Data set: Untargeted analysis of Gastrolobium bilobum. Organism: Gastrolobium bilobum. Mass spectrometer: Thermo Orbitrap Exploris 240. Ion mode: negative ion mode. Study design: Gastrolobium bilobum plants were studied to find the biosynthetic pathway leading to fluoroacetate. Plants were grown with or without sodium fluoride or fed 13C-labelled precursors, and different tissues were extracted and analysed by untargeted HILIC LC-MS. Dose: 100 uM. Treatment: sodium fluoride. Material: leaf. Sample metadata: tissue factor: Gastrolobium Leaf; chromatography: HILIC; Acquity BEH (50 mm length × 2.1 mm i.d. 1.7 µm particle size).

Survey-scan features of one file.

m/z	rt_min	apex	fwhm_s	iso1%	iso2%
230.9677	1.02	8.4e4	5	-	-
435.9582	1.02	3.7e5	4	-	-
175.0611	1.02	3.4e5	5	-	-
309.0464	1.02	3.0e5	5	-	-
503.1925	1.02	3.0e5	3	-	-
78.9189	1.02	2.4e5	2	-	-
366.0759	1.02	2.1e5	4	-	-
371.0314	1.02	2.1e5	4	-	-
129.9364	1.02	1.8e5	8	-	-
253.0315	1.02	1.3e5	5	-	-
337.0778	1.02	1.0e5	5	-	-
182.9701	1.02	3.7e5	6	-	-
222.7648	1.02	2.4e5	3	-	-
417.9478	1.02	1.1e5	3	-	-
63.5042	1.02	9.6e4	1	-	-
227.0541	1.02	2.3e5	1	-	-
302.0662	1.02	1.6e5	3	-	-
272.0260	1.02	1.2e5	1	-	-
337.0189	1.02	1.1e5	1	-	-
401.9479	1.03	2.2e5	3	-	-
230.0053	1.03	1.3e5	4	-	-
291.9469	1.03	1.9e5	5	-	-
424.1084	1.03	1.6e5	4	-	-
346.0155	1.03	1.3e5	2	-	-
80.9169	1.03	3.3e5	1	-	-
259.0071	1.03	3.2e5	5	-	-
197.0067	1.03	2.2e5	5	-	-
554.9962	1.03	1.9e5	3	-	-
175.0165	1.03	1.7e5	2	-	-
93.0206	1.03	1.7e5	5	-	-
464.9607	1.03	1.4e5	1	-	-
280.9157	1.03	1.3e5	5	-	-
68.0016	1.03	1.2e5	2	-	-
425.0030	1.03	2.5e5	4	-	-
189.0040	1.03	1.5e5	5	-	-
256.9706	1.03	3.6e5	6	-	-
101.0244	1.03	3.0e5	6	-	-
91.0081	1.03	2.9e5	1	-	-
116.9285	1.03	2.9e5	6	-	-
238.0096	1.03	2.1e5	2	-	-
224.7628	1.03	1.6e5	4	-	-
101.9338	1.03	1.5e5	12	-	-
221.0193	1.04	1.4e5	2	-	-
384.9816	1.04	9.0e4	1	-	-
79.2784	1.04	6.6e4	1	-	-
83.0138	1.04	3.8e5	6	-	-
274.9488	1.04	2.9e5	4	-	-
418.9552	1.04	1.8e5	4	-	-
337.0776	1.04	1.7e5	3	-	-
324.9581	1.04	1.7e5	4	-	-
415.0131	1.04	2.2e5	5	-	-
308.0869	1.04	1.6e5	4	-	-
253.9978	1.04	3.7e5	6	-	-
337.0186	1.04	1.5e5	2	-	-
348.0153	1.04	1.5e5	5	-	-
311.1689	1.04	1.4e5	3	-	-
134.0471	1.05	6.4e5	1	-	-
528.0450	1.05	1.7e5	3	-	-
209.9893	1.05	1.6e5	6	-	-
325.1843	1.05	1.5e5	2	-	-
156.9755	1.05	1.1e5	1	-	-
192.0231	1.05	3.5e5	5	-	-
329.0851	1.05	2.7e5	3	-	-
280.0310	1.05	2.2e5	6	-	-
78.9190	1.05	2.2e5	2	-	-
333.0986	1.05	2.1e5	3	-	-
297.1531	1.05	1.0e5	1	-	-
57.9756	1.05	8.3e4	1	-	-
386.0730	1.05	5.0e5	3	21	-
250.0027	1.05	3.6e5	6	-	-
477.1039	1.05	3.1e5	3	-	-
150.0561	1.05	2.0e5	2	-	-
306.0797	1.05	1.6e5	3	-	-
227.0601	1.06	2.1e5	2	-	-
176.0192	1.06	1.6e5	4	-	-
102.0196	1.06	1.1e5	1	-	-
239.0300	1.06	3.5e5	6	-	-
255.0114	1.06	1.4e5	1	-	-
113.9903	1.06	1.1e5	3	-	-
386.0564	1.06	2.3e5	4	-	-
194.0458	1.06	1.6e5	3	-	-
266.0895	1.06	1.3e5	3	-	-
147.0299	1.07	3.9e5	3	-	-
120.0315	1.07	2.4e5	1	-	-
368.0612	1.07	1.6e5	1	-	-
353.1091	1.07	1.3e5	2	-	-
240.0348	1.07	1.1e5	1	-	-
364.0523	1.07	4.6e5	2	-	-
339.1048	1.07	1.6e5	2	-	-
127.0036	1.07	1.0e5	2	-	-
101.0155	1.07	9.8e4	1	-	-
134.0471	1.07	5.8e5	1	-	-
382.0629	1.07	3.4e5	2	-	-
73.0295	1.07	3.0e5	5	-	-
112.0121	1.07	2.8e5	6	-	-
275.0409	1.07	1.6e5	2	-	-
66.0098	1.07	9.2e4	7	-	-
115.0037	1.07	2.1e5	5	-	-
315.1051	1.07	2.0e5	4	-	-
202.0725	1.07	1.2e5	2	-	-
79.2786	1.07	1.0e5	3	-	-
417.0364	1.07	9.0e4	3	-	-
336.9992	1.08	3.6e5	2	-	-
322.1142	1.08	3.2e5	2	-	-
163.0248	1.08	1.3e5	8	-	-
270.1030	1.08	1.2e5	1	-	-
144.0020	1.08	4.1e5	5	-	-
375.0157	1.08	1.2e5	5	-	-
111.0113	1.08	1.0e5	2	-	-
102.0196	1.08	9.7e4	2	-	-
304.0289	1.08	6.2e4	1	-	-
134.0472	1.09	5.8e5	1	-	-
385.0993	1.09	3.7e5	3	-	-
190.0356	1.09	3.1e5	5	-	-
357.0048	1.09	2.2e5	3	-	-
466.2170	1.09	2.0e5	2	-	-
236.0413	1.09	2.1e5	6	-	-
259.0068	1.09	9.3e4	1	-	-
177.0406	1.09	8.6e4	2	-	-
61.9884	1.09	6.1e5	1	-	-
206.1033	1.09	9.6e4	2	-	-
296.9814	1.09	1.1e5	5	-	-
361.1379	1.09	8.6e4	2	-	-
195.1009	1.09	7.9e4	1	-	-
211.0936	1.10	1.5e5	4	-	-
90.9986	1.10	1.3e5	1	-	-
223.0459	1.10	1.0e5	2	-	-
184.0746	1.10	8.1e4	2	-	-
90.9998	1.10	3.0e5	2	-	-
492.3138	1.10	9.1e4	1	-	-
79.2786	1.10	5.7e4	1	-	-
227.0534	1.10	9.6e4	5	-	-
435.0960	1.10	9.4e4	3	-	-
91.0001	1.11	3.5e5	5	-	-
91.0073	1.11	3.0e5	3	-	-
134.0472	1.11	3.6e5	2	-	-
284.1367	1.11	1.5e5	2	-	-
294.0282	1.11	9.8e4	3	-	-
61.0205	1.11	8.2e4	1	-	-
228.9866	1.11	6.3e4	2	-	-
263.0408	1.11	2.3e5	3	-	-
249.0253	1.11	5.7e4	2	-	-
433.2080	1.12	1.9e5	2	-	-
309.0470	1.12	1.7e5	2	-	-
307.0673	1.12	1.1e5	1	-	-
172.9993	1.12	9.1e4	1	-	-
347.0619	1.12	7.9e4	2	-	-
319.0670	1.12	5.8e4	2	-	-
181.0367	1.12	1.0e5	2	-	-
281.0516	1.12	3.0e5	2	-	-
203.0187	1.12	2.2e5	3	-	-
291.0357	1.12	8.6e4	1	-	-
301.1268	1.12	7.8e4	2	-	-
161.0820	1.12	6.6e4	1	-	-
242.0670	1.12	2.0e5	3	-	-
325.0777	1.12	1.6e5	2	-	-
292.0310	1.12	7.4e4	3	-	-
267.0356	1.12	6.6e4	2	-	-
244.0940	1.12	6.3e4	2	-	-
337.0777	1.13	1.2e5	3	-	-
311.1687	1.13	8.1e4	7	-	-
353.1089	1.13	7.0e4	4	-	-
145.0507	1.13	6.0e4	2	-	-
449.2027	1.13	5.6e4	3	-	-
228.0839	1.13	1.1e5	2	-	-
271.0062	1.13	1.1e5	3	-	-
554.9968	1.13	8.3e4	2	-	-
344.9790	1.13	6.3e4	2	-	-
173.0455	1.13	1.7e5	2	-	-
149.0455	1.13	1.6e5	6	-	-
88.0040	1.13	9.2e4	2	-	-
204.0854	1.13	7.2e4	2	-	-
450.1983	1.13	6.9e4	1	-	-
257.0779	1.13	6.5e4	3	-	-
175.0612	1.13	1.5e5	3	-	-
234.9561	1.13	1.1e5	2	-	-
287.1500	1.13	9.2e4	2	-	-
218.9926	1.13	7.2e4	3	-	-
215.0924	1.13	6.5e4	2	-	-
280.0313	1.14	1.8e5	3	-	-
379.1010	1.14	6.2e4	1	-	-
57.9757	1.14	6.1e4	6	-	-
323.0235	1.14	5.2e4	2	-	-
197.0428	1.14	5.2e4	1	-	-
365.0726	1.14	2.0e5	3	-	-
351.0570	1.14	1.7e5	2	-	-
434.0941	1.14	1.2e5	2	-	-
250.0027	1.14	1.2e5	4	-	-
220.0089	1.14	1.1e5	2	-	-
348.9490	1.14	9.4e4	2	-	-
405.0063	1.14	7.2e4	4	-	-
286.9802	1.14	6.0e4	2	-	-
230.0048	1.14	5.4e4	1	-	-
238.0097	1.14	1.1e5	2	-	-
400.9450	1.14	1.1e5	2	-	-
272.9431	1.14	6.7e4	2	-	-
302.9435	1.14	5.8e4	2	-	-
290.9447	1.14	4.4e5	5	10	-
74.0239	1.14	1.1e5	7	-	-
245.0070	1.14	8.1e4	4	-	-
